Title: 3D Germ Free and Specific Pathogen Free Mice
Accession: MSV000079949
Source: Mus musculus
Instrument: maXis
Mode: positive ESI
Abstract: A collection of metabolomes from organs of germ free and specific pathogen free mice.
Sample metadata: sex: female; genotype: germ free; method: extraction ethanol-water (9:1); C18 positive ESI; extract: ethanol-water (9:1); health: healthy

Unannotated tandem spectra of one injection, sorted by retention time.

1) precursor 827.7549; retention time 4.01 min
129.107 ... 999; 244.131 ... 328; 106.057 ... 269; 226.123 ... 239; 102.065 ... 215; 749.364 ... 201; 619.303 ... 193; 498.286 ... 161; 243.130 ... 159; 538.274 ... 159; 51.943 ... 153; 435.753 ... 147; 297.225 ... 145; 792.014 ... 143; 131.112 ... 141; 700.866 ... 141; 235.148 ... 131; 344.231 ... 129; 596.004 ... 129; 755.402 ... 129; 530.188 ... 127; 388.204 ... 125; 443.698 ... 125; 470.193 ... 125; 238.203 ... 123; 256.883 ... 123; 537.924 ... 123; 611.365 ... 123; 823.412 ... 123; 606.327 ... 121; 242.208 ... 119; 553.302 ... 119; 159.084 ... 117; 663.698 ... 117; 245.296 ... 115; 341.198 ... 115

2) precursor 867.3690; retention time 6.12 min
453.164 ... 999; 454.175 ... 299; 393.308 ... 185; 455.162 ... 180; 437.192 ... 135; 392.181 ... 95; 438.184 ... 93; 525.853 ... 87; 481.942 ... 84; 802.290 ... 84; 140.073 ... 80; 492.428 ... 80; 551.134 ... 79; 819.151 ... 79; 456.157 ... 75; 661.625 ... 75; 669.060 ... 75; 679.005 ... 74; 718.073 ... 74; 281.137 ... 72; 455.236 ... 72; 469.069 ... 71; 656.135 ... 71; 763.009 ... 71; 763.086 ... 71; 659.301 ... 69; 511.102 ... 67; 252.196 ... 66; 593.067 ... 66; 806.953 ... 66; 554.064 ... 64; 293.246 ... 63; 522.940 ... 63; 773.052 ... 63; 807.281 ... 63; 309.173 ... 61

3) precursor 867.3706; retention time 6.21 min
453.168 ... 999; 454.169 ... 360; 455.169 ... 184; 438.209 ... 51; 430.198 ... 45; 437.193 ... 41

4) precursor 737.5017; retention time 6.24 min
737.503 ... 999; 437.187 ... 350; 498.725 ... 157; 100.090 ... 146; 271.164 ... 143; 716.518 ... 141; 313.110 ... 134; 479.066 ... 127; 142.951 ... 125; 339.020 ... 125; 265.175 ... 122; 467.941 ... 122; 647.279 ... 120; 113.008 ... 118; 614.336 ... 118; 623.202 ... 115; 195.057 ... 113; 257.116 ... 113; 665.198 ... 110; 405.171 ... 108; 209.112 ... 106; 226.158 ... 106; 438.189 ... 106; 223.111 ... 103; 699.256 ... 101; 200.128 ... 99; 424.781 ... 99; 672.411 ... 99; 694.182 ... 96; 719.352 ... 96; 411.208 ... 94; 615.933 ... 94; 619.120 ... 94; 425.244 ... 92; 439.404 ... 92; 633.081 ... 92

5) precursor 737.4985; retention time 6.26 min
737.503 ... 999; 438.200 ... 187; 437.197 ... 162; 501.170 ... 156; 490.128 ... 140; 735.424 ... 124; 498.987 ... 120; 455.071 ... 118; 351.165 ... 114; 467.193 ... 112; 697.139 ... 112; 235.108 ... 108; 335.083 ... 108; 490.080 ... 108; 277.214 ... 104; 382.806 ... 104; 185.196 ... 102; 450.697 ... 102; 266.880 ... 98; 562.815 ... 98; 303.093 ... 94; 480.041 ... 94; 502.853 ... 94; 579.035 ... 94; 115.086 ... 92; 280.091 ... 92; 372.251 ... 92; 401.993 ... 88; 453.194 ... 88; 676.407 ... 84; 703.072 ... 84; 384.991 ... 82; 626.034 ... 82; 710.561 ... 82; 317.236 ... 80; 332.954 ... 80

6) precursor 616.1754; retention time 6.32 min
616.178 ... 999; 557.159 ... 514; 558.165 ... 112; 387.985 ... 79; 312.270 ... 77; 555.171 ... 76; 511.201 ... 75; 170.898 ... 70; 596.043 ... 68; 416.234 ... 64; 559.091 ... 64; 395.132 ... 60; 319.729 ... 57; 391.902 ... 57; 255.938 ... 56; 314.787 ... 55; 336.887 ... 55; 495.158 ... 54; 518.110 ... 54; 614.174 ... 53; 335.079 ... 52; 482.104 ... 52; 556.959 ... 52; 297.914 ... 51; 480.111 ... 50; 237.918 ... 49; 253.138 ... 48; 256.126 ... 48; 336.810 ... 48; 228.914 ... 46; 521.150 ... 46; 228.977 ... 44; 409.195 ... 44; 478.858 ... 44; 614.268 ... 44; 316.928 ... 43

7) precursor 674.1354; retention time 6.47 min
616.173 ... 999; 617.173 ... 487; 656.167 ... 255; 594.167 ... 182; 614.190 ... 168; 616.275 ... 142; 596.163 ... 113; 521.133 ... 112; 522.139 ... 112; 417.808 ... 91; 638.170 ... 91; 198.148 ... 83; 273.862 ... 83; 590.721 ... 83; 289.165 ... 81; 558.170 ... 81; 595.167 ... 80; 626.467 ... 79; 260.910 ... 78; 164.933 ... 76; 386.166 ... 74; 471.176 ... 70; 565.076 ... 70; 469.280 ... 69; 557.076 ... 65; 628.174 ... 65; 368.727 ... 64; 593.195 ... 64; 614.258 ... 64; 296.191 ... 63; 382.075 ... 63; 612.904 ... 63; 649.380 ... 63; 618.151 ... 62; 635.209 ... 62; 337.160 ... 60

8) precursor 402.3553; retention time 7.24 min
283.263 ... 999; 365.206 ... 262; 284.266 ... 190; 260.794 ... 134; 253.087 ... 128; 341.184 ... 128; 161.106 ... 126; 366.216 ... 124; 251.237 ... 121; 296.283 ... 121; 302.280 ... 121; 215.122 ... 119; 97.108 ... 117; 348.254 ... 117; 149.136 ... 111; 236.161 ... 111; 146.064 ... 102; 286.077 ... 102; 173.140 ... 100; 359.199 ... 100; 371.143 ... 100; 229.055 ... 98; 238.025 ... 96; 385.315 ... 96; 341.238 ... 87; 106.094 ... 85; 298.257 ... 85; 230.900 ... 83; 347.191 ... 83; 249.077 ... 81; 320.223 ... 70; 400.229 ... 70; 282.765 ... 64; 300.848 ... 64; 286.252 ... 62; 342.175 ... 57

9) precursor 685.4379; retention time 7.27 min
365.205 ... 999; 366.208 ... 346; 365.135 ... 188; 361.238 ... 179; 349.220 ... 177; 387.218 ... 164; 364.385 ... 158; 371.150 ... 133; 418.361 ... 129; 366.170 ... 122; 375.225 ... 118; 123.082 ... 116; 84.899 ... 114; 149.063 ... 114; 279.968 ... 114; 314.043 ... 110; 365.266 ... 110; 367.217 ... 107; 657.164 ... 107; 159.081 ... 105; 184.078 ... 105; 325.087 ... 103; 606.430 ... 103; 368.223 ... 101; 344.227 ... 99; 323.222 ... 97; 367.068 ... 93; 536.297 ... 93; 169.063 ... 91; 279.270 ... 91; 369.235 ... 91; 385.239 ... 89; 683.428 ... 89; 273.106 ... 86; 348.184 ... 86; 363.190 ... 86

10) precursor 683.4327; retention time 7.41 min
683.430 ... 999; 359.913 ... 161; 195.090 ... 133; 341.308 ... 128; 193.124 ... 124; 335.130 ... 124; 184.072 ... 119; 310.187 ... 119; 283.002 ... 115; 350.863 ... 113; 371.162 ... 108; 443.174 ... 108; 540.845 ... 108; 548.994 ... 108; 415.994 ... 106; 447.163 ... 106; 626.347 ... 106; 121.108 ... 104; 373.256 ... 104; 526.263 ... 102; 542.196 ... 102; 647.330 ... 102; 655.992 ... 102; 331.215 ... 99; 521.148 ... 99; 403.277 ... 97; 404.272 ... 97; 341.213 ... 95; 156.054 ... 93; 428.094 ... 91; 345.238 ... 86; 339.167 ... 82; 442.773 ... 82; 521.372 ... 82; 662.407 ... 82; 303.190 ... 80

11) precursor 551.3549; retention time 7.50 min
551.358 ... 999; 85.071 ... 152; 141.091 ... 145; 184.077 ... 140; 242.282 ... 135; 454.961 ... 129; 277.211 ... 126; 293.290 ... 126; 135.121 ... 119; 225.113 ... 117; 301.140 ... 113; 140.073 ... 110; 261.074 ... 110; 367.251 ... 108; 489.280 ... 108; 377.122 ... 106; 163.148 ... 103; 374.171 ... 103; 391.198 ... 103; 439.142 ... 101; 345.201 ... 99; 227.200 ... 96; 396.761 ... 96; 492.239 ... 96; 496.313 ... 96; 286.966 ... 94; 357.149 ... 94; 385.237 ... 94; 461.254 ... 94; 276.001 ... 92; 495.211 ... 90; 275.196 ... 87; 342.308 ... 87; 287.104 ... 85; 323.246 ... 85; 367.324 ... 85

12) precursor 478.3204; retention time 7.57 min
478.320 ... 999; 201.771 ... 147; 299.027 ... 139; 157.069 ... 127; 97.104 ... 123; 209.098 ... 117; 125.010 ... 115; 184.081 ... 115; 343.372 ... 115; 392.244 ... 113; 162.970 ... 109; 403.313 ... 107; 434.255 ... 107; 107.091 ... 101; 195.115 ... 101; 279.841 ... 101; 185.897 ... 99; 449.293 ... 99; 450.283 ... 97; 194.045 ... 93; 285.150 ... 93; 451.279 ... 91; 253.106 ... 89; 152.073 ... 87; 231.181 ... 87; 458.333 ... 85; 406.237 ... 79; 368.983 ... 75; 183.076 ... 72; 223.232 ... 70; 282.267 ... 70; 376.991 ... 70; 265.110 ... 68; 373.352 ... 68; 252.862 ... 66; 345.227 ... 66

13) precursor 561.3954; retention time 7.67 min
561.393 ... 999; 164.936 ... 165; 152.102 ... 132; 263.203 ... 121; 412.225 ... 119; 470.271 ... 117; 323.219 ... 114; 321.238 ... 112; 242.914 ... 110; 163.077 ... 108; 140.071 ... 104; 259.122 ... 104; 265.179 ... 104; 320.765 ... 104; 201.118 ... 102; 81.079 ... 98; 378.189 ... 97; 411.188 ... 91; 322.240 ... 89; 428.843 ... 89; 385.183 ... 87; 330.167 ... 85; 384.450 ... 81; 248.194 ... 79; 374.256 ... 74; 423.300 ... 72; 431.312 ... 72; 507.245 ... 68; 529.232 ... 68; 235.130 ... 64; 415.229 ... 62; 302.952 ... 61; 503.902 ... 61; 505.308 ... 59; 319.154 ... 53; 345.231 ... 51

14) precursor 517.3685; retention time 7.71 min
517.369 ... 999; 194.095 ... 153; 125.979 ... 151; 121.106 ... 142; 445.051 ... 140; 164.936 ... 129; 399.264 ... 127; 217.069 ... 122; 90.070 ... 120; 197.078 ... 120; 251.937 ... 111; 228.989 ... 107; 234.183 ... 100; 305.243 ... 100; 301.134 ... 98; 329.211 ... 98; 357.215 ... 98; 464.791 ... 98; 247.130 ... 91; 237.134 ... 89; 277.214 ... 89; 467.284 ... 87; 345.234 ... 80; 515.417 ... 78; 385.132 ... 75; 466.180 ... 75; 285.150 ... 73; 361.212 ... 71; 417.138 ... 67; 472.230 ... 64; 357.109 ... 62; 481.327 ... 62; 371.159 ... 58; 439.233 ... 53; 387.989 ... 51

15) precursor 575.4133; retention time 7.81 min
575.412 ... 999; 402.001 ... 160; 53.923 ... 155; 271.017 ... 146; 301.159 ... 144; 315.161 ... 144; 184.075 ... 142; 285.134 ... 142; 323.219 ... 142; 351.143 ... 142; 104.113 ... 140; 284.087 ... 135; 328.929 ... 135; 335.123 ... 135; 369.147 ... 135; 307.260 ... 131; 297.239 ... 126; 255.118 ... 122; 518.218 ... 120; 277.214 ... 117; 278.865 ... 115; 344.219 ... 115; 347.276 ... 115; 455.292 ... 115; 224.023 ... 111; 292.246 ... 111; 321.196 ... 111; 438.363 ... 111; 358.836 ... 102; 235.841 ... 100; 308.153 ... 100; 385.171 ... 100; 164.917 ... 97; 235.124 ... 95; 401.268 ... 95; 535.193 ... 95

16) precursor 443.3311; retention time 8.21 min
443.333 ... 999; 245.118 ... 119; 408.684 ... 117; 121.075 ... 115; 441.230 ... 115; 313.152 ... 110; 399.231 ... 103; 191.074 ... 89; 309.200 ... 89; 82.969 ... 88; 205.082 ... 88; 241.028 ... 79; 279.024 ... 79; 387.315 ... 79; 327.230 ... 76; 405.327 ... 76; 302.834 ... 72; 303.141 ... 70; 380.181 ... 69; 400.241 ... 69; 343.102 ... 67; 389.148 ... 65; 164.940 ... 64; 250.985 ... 64; 284.238 ... 64; 355.222 ... 64; 405.151 ... 64; 255.223 ... 62; 323.225 ... 62; 441.277 ... 60; 161.138 ... 58; 240.152 ... 58; 295.244 ... 57; 361.223 ... 55; 222.891 ... 52; 440.813 ... 48

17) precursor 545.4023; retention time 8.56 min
545.400 ... 999; 122.079 ... 160; 164.956 ... 157; 319.157 ... 148; 520.089 ... 145; 125.102 ... 127; 343.221 ... 127; 164.935 ... 124; 349.212 ... 122; 153.020 ... 117; 297.876 ... 117; 351.303 ... 113; 492.168 ... 108; 487.066 ... 103; 175.828 ... 98; 326.213 ... 98; 292.263 ... 94; 303.221 ... 94; 320.259 ... 94; 475.965 ... 94; 410.974 ... 91; 293.205 ... 89; 249.077 ... 84; 277.221 ... 84; 543.340 ... 84; 339.160 ... 82; 528.048 ... 82; 371.178 ... 80; 469.323 ... 80; 541.576 ... 73; 251.162 ... 63; 285.063 ... 63; 486.114 ... 63; 418.304 ... 59; 542.368 ... 59; 319.250 ... 56

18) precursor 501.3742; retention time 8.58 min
501.376 ... 999; 363.091 ... 90; 362.993 ... 85; 243.090 ... 84; 307.041 ... 79; 357.222 ... 74; 464.340 ... 73; 223.152 ... 72; 385.155 ... 68; 301.058 ... 65; 219.064 ... 64; 255.057 ... 59; 321.247 ... 59; 164.935 ... 55; 390.172 ... 54; 226.984 ... 53; 278.944 ... 53; 283.260 ... 53; 157.102 ... 52; 385.182 ... 52; 463.334 ... 52; 136.125 ... 50; 256.186 ... 49; 248.854 ... 48; 294.142 ... 48; 358.169 ... 47; 381.714 ... 47; 458.278 ... 47; 261.144 ... 46; 363.342 ... 46; 457.308 ... 46; 146.117 ... 43; 314.145 ... 43; 400.328 ... 43; 233.113 ... 42; 225.074 ... 41

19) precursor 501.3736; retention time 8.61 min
501.372 ... 999; 457.274 ... 112; 367.179 ... 105; 321.277 ... 103; 311.052 ... 99; 415.021 ... 99; 247.067 ... 97; 333.190 ... 96; 183.116 ... 94; 381.170 ... 94; 329.084 ... 92; 218.077 ... 90; 333.963 ... 88; 389.352 ... 88; 420.364 ... 88; 185.137 ... 87; 221.087 ... 87; 162.907 ... 85; 165.088 ... 85; 330.073 ... 85; 369.212 ... 85; 340.321 ... 83; 384.254 ... 79; 157.121 ... 78; 224.011 ... 78; 253.103 ... 78; 456.356 ... 72; 195.115 ... 70; 381.104 ... 70; 499.341 ... 70; 166.101 ... 65; 317.150 ... 63; 342.985 ... 63; 305.208 ... 61; 450.338 ... 60; 184.977 ... 56

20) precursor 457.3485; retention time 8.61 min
457.348 ... 999; 343.215 ... 105; 193.035 ... 96; 432.233 ... 88; 327.219 ... 87; 124.052 ... 76; 455.308 ... 69; 185.012 ... 68; 193.121 ... 68; 363.307 ... 67; 411.274 ... 67; 164.917 ... 64; 398.148 ... 64; 157.092 ... 63; 415.281 ... 63; 170.981 ... 61; 142.986 ... 59; 443.702 ... 59; 423.221 ... 55; 279.060 ... 52; 317.026 ... 48; 355.181 ... 48; 375.329 ... 48; 450.312 ... 48; 133.963 ... 45; 205.082 ... 43; 455.257 ... 43; 170.908 ... 41; 217.039 ... 40; 309.774 ... 36

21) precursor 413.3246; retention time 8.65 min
413.324 ... 999; 218.938 ... 120; 247.096 ... 113; 367.251 ... 109; 123.043 ... 96; 411.212 ... 96; 164.930 ... 89; 338.348 ... 89; 325.288 ... 78; 378.146 ... 78; 343.221 ... 76; 290.773 ... 73; 369.227 ... 69; 379.306 ... 67; 411.256 ... 67; 411.297 ... 65; 132.894 ... 62; 352.224 ... 60; 241.124 ... 56; 375.287 ... 44; 145.035 ... 42

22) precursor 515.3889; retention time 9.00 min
515.393 ... 999; 185.892 ... 154; 313.181 ... 150; 129.054 ... 145; 359.291 ... 143; 206.008 ... 129; 228.226 ... 129; 236.174 ... 129; 209.147 ... 127; 471.815 ... 127; 513.352 ... 124; 165.119 ... 122; 350.041 ... 122; 215.085 ... 117; 384.138 ... 115; 443.288 ... 113; 229.194 ... 110; 164.933 ... 106; 242.282 ... 99; 256.262 ... 99; 333.310 ... 94; 343.011 ... 94; 201.128 ... 92; 236.837 ... 92; 369.273 ... 92; 405.228 ... 90; 223.102 ... 87; 375.283 ... 87; 343.217 ... 85; 494.283 ... 83; 328.245 ... 81; 371.247 ... 81; 378.351 ... 78; 355.301 ... 76; 398.021 ... 76; 426.282 ... 74

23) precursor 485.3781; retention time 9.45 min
485.378 ... 999; 113.008 ... 144; 148.985 ... 144; 231.075 ... 144; 197.049 ... 141; 222.161 ... 139; 263.162 ... 137; 483.418 ... 137; 201.110 ... 135; 327.154 ... 135; 195.140 ... 123; 207.938 ... 123; 223.134 ... 123; 96.092 ... 119; 319.235 ... 119; 249.181 ... 116; 265.207 ... 114; 437.027 ... 114; 135.121 ... 110; 93.073 ... 107; 265.246 ... 107; 241.166 ... 105; 216.033 ... 98; 347.157 ... 98; 419.394 ... 96; 140.904 ... 94; 256.259 ... 94; 347.272 ... 94; 281.970 ... 87; 446.948 ... 87; 380.220 ... 84; 405.363 ... 84; 317.249 ... 82; 165.965 ... 80; 372.185 ... 80; 372.032 ... 78

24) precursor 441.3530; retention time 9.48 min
441.354 ... 999; 398.303 ... 172; 187.081 ... 131; 101.083 ... 129; 184.895 ... 125; 394.440 ... 122; 115.973 ... 118; 153.128 ... 116; 318.898 ... 116; 328.976 ... 116; 384.196 ... 116; 421.351 ... 116; 145.105 ... 109; 229.191 ... 109; 147.118 ... 100; 137.059 ... 97; 255.207 ... 97; 237.146 ... 95; 438.494 ... 93; 291.282 ... 88; 367.179 ... 86; 191.145 ... 79; 303.076 ... 72; 401.351 ... 72; 205.196 ... 70; 403.285 ... 68

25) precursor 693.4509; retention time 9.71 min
693.450 ... 999; 505.339 ... 302; 483.369 ... 130; 435.197 ... 125; 211.096 ... 114; 287.087 ... 98; 506.355 ... 95; 581.414 ... 94; 153.094 ... 92; 423.193 ... 92; 212.118 ... 88; 324.145 ... 87; 438.250 ... 87; 200.150 ... 84; 227.140 ... 83; 268.819 ... 83; 109.073 ... 82; 197.077 ... 80; 406.292 ... 80; 260.740 ... 77; 124.092 ... 76; 173.135 ... 76; 351.206 ... 76; 234.116 ... 75; 409.174 ... 75; 433.337 ... 75; 225.110 ... 73; 477.097 ... 73; 171.137 ... 72; 648.959 ... 72; 220.140 ... 71; 258.092 ... 71; 360.385 ... 71; 492.993 ... 71; 538.310 ... 71; 228.132 ... 69

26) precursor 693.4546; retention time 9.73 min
693.453 ... 999; 211.097 ... 151; 505.346 ... 139; 242.289 ... 87; 437.221 ... 77; 438.222 ... 70; 508.355 ... 70; 222.126 ... 66; 386.271 ... 66; 691.474 ... 66; 253.043 ... 64; 691.438 ... 63; 309.288 ... 62; 389.289 ... 62; 379.240 ... 60; 407.973 ... 60; 227.110 ... 59; 341.201 ... 58; 251.130 ... 57; 440.300 ... 57; 365.159 ... 56; 367.240 ... 54; 242.112 ... 53; 295.107 ... 53; 483.366 ... 53; 678.062 ... 53; 111.051 ... 52; 197.885 ... 51; 140.073 ... 49; 331.259 ... 49; 267.150 ... 47; 433.329 ... 47; 449.318 ... 47; 138.069 ... 47; 675.342 ... 47; 283.116 ... 46

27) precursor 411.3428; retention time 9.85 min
411.341 ... 999; 180.899 ... 168; 357.143 ... 154; 373.314 ... 138; 333.317 ... 136; 105.074 ... 134; 127.034 ... 131; 361.306 ... 131; 251.209 ... 120; 350.975 ... 120; 149.138 ... 117; 293.137 ... 110; 349.324 ... 108; 331.259 ... 106; 351.199 ... 106; 214.254 ... 104; 372.300 ... 104; 155.187 ... 94; 346.313 ... 92; 133.070 ... 90; 274.092 ... 87; 301.148 ... 85; 320.298 ... 85; 354.260 ... 81; 371.170 ... 78; 371.254 ... 78; 264.250 ... 74; 311.214 ... 60; 189.041 ... 53; 409.299 ... 53

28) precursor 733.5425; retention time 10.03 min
733.539 ... 999; 405.228 ... 139; 675.518 ... 107; 221.005 ... 102; 244.167 ... 100; 531.406 ... 96; 422.220 ... 94; 607.311 ... 89; 213.078 ... 86; 361.129 ... 84; 393.229 ... 84; 222.138 ... 83; 451.402 ... 83; 255.121 ... 80; 390.098 ... 80; 401.045 ... 80; 483.117 ... 80; 679.331 ... 80; 465.091 ... 77; 134.092 ... 76; 399.061 ... 76; 425.195 ... 76; 689.414 ... 74; 671.592 ... 73; 242.846 ... 72; 341.973 ... 72; 413.351 ... 72; 617.459 ... 72; 289.196 ... 70; 323.272 ... 70; 521.659 ... 70; 304.236 ... 69; 446.865 ... 69; 548.356 ... 66; 718.979 ... 66; 115.122 ... 64

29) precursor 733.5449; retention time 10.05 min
733.542 ... 999; 421.255 ... 182; 117.099 ... 176; 184.078 ... 171; 87.051 ... 162; 302.875 ... 146; 327.284 ... 146; 347.798 ... 146; 340.182 ... 135; 445.290 ... 135; 688.454 ... 132; 115.082 ... 128; 251.188 ... 125; 730.548 ... 125; 399.180 ... 123; 413.015 ... 123; 425.277 ... 123; 393.099 ... 121; 162.912 ... 119; 278.191 ... 119; 392.319 ... 119; 449.124 ... 116; 253.141 ... 114; 409.219 ... 114; 431.130 ... 114; 471.185 ... 114; 357.147 ... 112; 429.295 ... 112; 674.722 ... 112; 337.266 ... 110; 515.890 ... 110; 564.665 ... 110; 95.090 ... 107; 697.055 ... 107; 319.203 ... 105; 581.947 ... 105

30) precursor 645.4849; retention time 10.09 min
645.488 ... 999; 80.959 ... 185; 643.479 ... 165; 131.080 ... 149; 504.744 ... 139; 620.851 ... 135; 208.067 ... 133; 266.166 ... 133; 336.871 ... 133; 206.114 ... 131; 311.122 ... 131; 401.335 ... 127; 171.085 ... 125; 266.250 ... 123; 285.143 ... 123; 87.053 ... 117; 377.272 ... 115; 339.258 ... 111; 354.945 ... 105; 385.174 ... 101; 353.172 ... 97; 381.807 ... 97; 626.431 ... 97; 237.103 ... 95; 353.811 ... 93; 588.466 ... 91; 207.211 ... 89; 263.126 ... 89; 497.358 ... 87; 186.157 ... 85; 287.161 ... 85; 300.975 ... 85; 358.899 ... 85; 517.272 ... 85; 279.143 ... 83; 421.187 ... 83

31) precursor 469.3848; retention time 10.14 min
469.384 ... 999; 164.087 ... 74; 165.129 ... 73; 467.502 ... 73; 355.092 ... 71; 363.099 ... 69; 381.147 ... 68; 233.144 ... 67; 258.153 ... 67; 305.243 ... 67; 149.131 ... 66; 272.085 ... 66; 323.208 ... 66; 189.169 ... 62; 284.818 ... 59; 223.093 ... 57; 279.280 ... 57; 93.077 ... 56; 188.115 ... 55; 233.010 ... 54; 433.362 ... 54; 466.536 ... 54; 467.146 ... 54; 179.067 ... 53; 287.171 ... 52; 291.143 ... 52; 369.223 ... 50; 378.227 ... 48; 293.811 ... 47; 397.038 ... 47; 271.056 ... 46; 310.303 ... 45; 465.729 ... 43; 337.197 ... 42; 283.063 ... 41; 319.307 ... 37

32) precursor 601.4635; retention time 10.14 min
601.464 ... 999; 207.028 ... 123; 159.136 ... 108; 483.366 ... 108; 237.160 ... 103; 367.415 ... 103; 318.171 ... 100; 459.423 ... 100; 501.824 ... 93; 323.329 ... 90; 371.155 ... 90; 417.333 ... 88; 87.048 ... 87; 140.073 ... 87; 499.236 ... 85; 599.279 ... 84; 162.912 ... 82; 539.534 ... 82; 124.094 ... 80; 337.098 ... 80; 511.601 ... 80; 95.092 ... 79; 531.378 ... 79; 536.463 ... 79; 277.260 ... 77; 400.166 ... 77; 257.116 ... 75; 430.215 ... 75; 432.225 ... 75; 599.202 ... 75; 175.049 ... 74; 331.237 ... 74; 191.033 ... 72; 255.226 ... 72; 343.125 ... 72; 536.242 ... 72

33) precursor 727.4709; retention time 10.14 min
685.433 ... 999; 686.435 ... 719; 727.465 ... 469; 687.440 ... 164; 203.130 ... 135; 200.126 ... 113; 229.150 ... 113; 87.055 ... 112; 446.365 ... 87; 200.086 ... 73; 88.059 ... 70; 665.453 ... 66; 703.444 ... 63; 145.083 ... 60; 287.178 ... 60; 257.952 ... 57; 261.173 ... 57; 389.337 ... 56; 301.131 ... 55; 649.259 ... 55; 201.122 ... 54; 531.300 ... 54; 417.262 ... 53; 136.105 ... 52; 332.987 ... 52; 173.082 ... 50; 641.421 ... 50; 686.788 ... 50; 258.162 ... 50; 725.552 ... 50; 393.182 ... 49; 419.187 ... 49; 473.098 ... 49; 181.086 ... 48; 302.180 ... 48; 559.519 ... 48

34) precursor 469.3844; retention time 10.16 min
469.385 ... 999; 95.092 ... 47; 341.048 ... 45; 93.083 ... 44; 195.176 ... 43; 466.510 ... 43; 195.123 ... 40; 85.075 ... 39; 291.353 ... 39; 339.863 ... 39; 447.533 ... 38; 152.117 ... 37; 112.053 ... 37; 399.287 ... 37; 161.138 ... 36; 182.190 ... 36; 211.103 ... 36; 151.023 ... 35; 101.089 ... 34; 317.898 ... 34; 381.695 ... 34; 399.188 ... 34; 421.412 ... 33; 424.064 ... 32; 467.360 ... 32; 281.133 ... 32; 332.334 ... 32; 399.712 ... 32; 113.099 ... 30; 133.098 ... 30; 250.041 ... 30; 379.287 ... 30; 147.041 ... 30; 337.142 ... 30; 314.254 ... 29; 129.079 ... 29

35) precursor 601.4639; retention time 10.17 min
601.462 ... 999; 361.340 ... 146; 323.858 ... 142; 284.124 ... 136; 467.408 ... 134; 230.254 ... 130; 464.375 ... 130; 239.097 ... 127; 435.371 ... 127; 194.996 ... 123; 599.489 ... 123; 185.161 ... 121; 329.063 ... 121; 216.925 ... 115; 80.957 ... 113; 302.972 ... 113; 501.343 ... 113; 599.558 ... 113; 347.046 ... 111; 167.038 ... 109; 253.175 ... 109; 198.022 ... 107; 575.338 ... 107; 427.333 ... 105; 515.371 ... 105; 286.813 ... 102; 272.151 ... 100; 352.840 ... 100; 217.083 ... 98; 349.350 ... 98; 475.405 ... 98; 335.298 ... 96; 543.229 ... 96; 303.990 ... 94; 329.243 ... 94; 433.263 ... 94

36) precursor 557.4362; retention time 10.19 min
557.437 ... 999; 222.126 ... 182; 186.079 ... 167; 555.300 ... 154; 554.864 ... 150; 177.054 ... 145; 162.020 ... 143; 216.931 ... 141; 125.064 ... 139; 193.016 ... 139; 357.835 ... 139; 87.055 ... 137; 457.559 ... 137; 226.951 ... 132; 213.040 ... 128; 231.097 ... 126; 555.427 ... 124; 407.239 ... 122; 513.451 ... 122; 181.134 ... 117; 235.063 ... 115; 406.746 ... 115; 442.250 ... 115; 123.093 ... 113; 284.814 ... 113; 371.212 ... 113; 499.760 ... 113; 512.352 ... 113; 120.994 ... 111; 513.406 ... 111; 157.124 ... 109; 189.055 ... 109; 433.242 ... 109; 209.015 ... 106; 353.225 ... 106; 285.825 ... 102

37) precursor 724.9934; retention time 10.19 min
685.434 ... 999; 686.436 ... 496; 724.990 ... 125; 203.130 ... 125; 663.454 ... 114; 687.436 ... 111; 200.123 ... 108; 664.456 ... 97; 87.057 ... 90; 206.140 ... 71; 722.493 ... 71; 229.144 ... 62; 688.458 ... 60; 233.176 ... 53; 345.733 ... 52; 704.444 ... 48; 403.321 ... 46; 319.216 ... 46; 166.140 ... 44; 258.166 ... 44; 284.704 ... 44; 703.453 ... 42; 272.748 ... 42; 651.474 ... 42; 687.657 ... 42; 631.183 ... 41; 316.698 ... 40

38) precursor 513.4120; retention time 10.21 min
513.413 ... 999; 511.394 ... 112; 363.797 ... 66; 375.456 ... 62; 190.871 ... 59; 371.157 ... 59; 311.081 ... 56; 329.951 ... 55; 385.401 ... 55; 283.257 ... 54; 280.870 ... 53; 140.085 ... 52; 159.894 ... 52; 239.097 ... 52; 411.281 ... 51; 336.803 ... 51; 287.171 ... 49; 376.165 ... 49; 466.378 ... 49; 107.101 ... 48; 368.949 ... 48; 343.269 ... 47; 203.055 ... 45; 213.110 ... 45; 489.284 ... 43; 124.121 ... 42; 511.327 ... 42; 345.168 ... 41; 510.397 ... 41; 260.836 ... 40; 303.180 ... 40; 341.305 ... 40; 228.073 ... 39; 354.085 ... 39; 387.362 ... 39; 245.106 ... 38

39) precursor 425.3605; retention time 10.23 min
425.358 ... 999; 220.054 ... 107; 190.141 ... 95; 327.234 ... 92; 327.079 ... 89; 231.087 ... 84; 353.288 ... 84; 423.308 ... 84; 191.195 ... 81; 170.109 ... 80; 296.900 ... 80; 324.327 ... 76; 377.365 ... 76; 307.152 ... 75; 299.096 ... 70; 158.966 ... 68; 165.127 ... 68; 311.221 ... 68; 365.155 ... 67; 423.046 ... 67; 184.896 ... 62; 205.196 ... 60; 365.349 ... 60; 387.167 ... 59; 403.788 ... 59; 323.151 ... 57; 295.952 ... 56; 116.075 ... 52; 384.286 ... 51; 201.167 ... 45; 385.202 ... 45

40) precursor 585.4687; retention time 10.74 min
585.468 ... 999; 282.276 ... 190; 123.054 ... 166; 459.321 ... 146; 110.109 ... 132; 237.137 ... 126; 377.238 ... 126; 413.687 ... 126; 147.053 ... 122; 222.016 ... 122; 582.371 ... 122; 107.973 ... 120; 313.198 ... 120; 349.068 ... 120; 582.210 ... 118; 283.272 ... 116; 124.090 ... 112; 383.172 ... 112; 540.005 ... 108; 158.966 ... 104; 419.403 ... 104; 473.008 ... 104; 583.369 ... 104; 284.811 ... 102; 287.151 ... 102; 357.147 ... 102; 249.018 ... 98; 460.327 ... 98; 349.134 ... 94; 471.336 ... 92; 356.993 ... 90; 299.309 ... 88; 491.335 ... 88; 168.049 ... 86; 264.274 ... 86; 468.996 ... 86
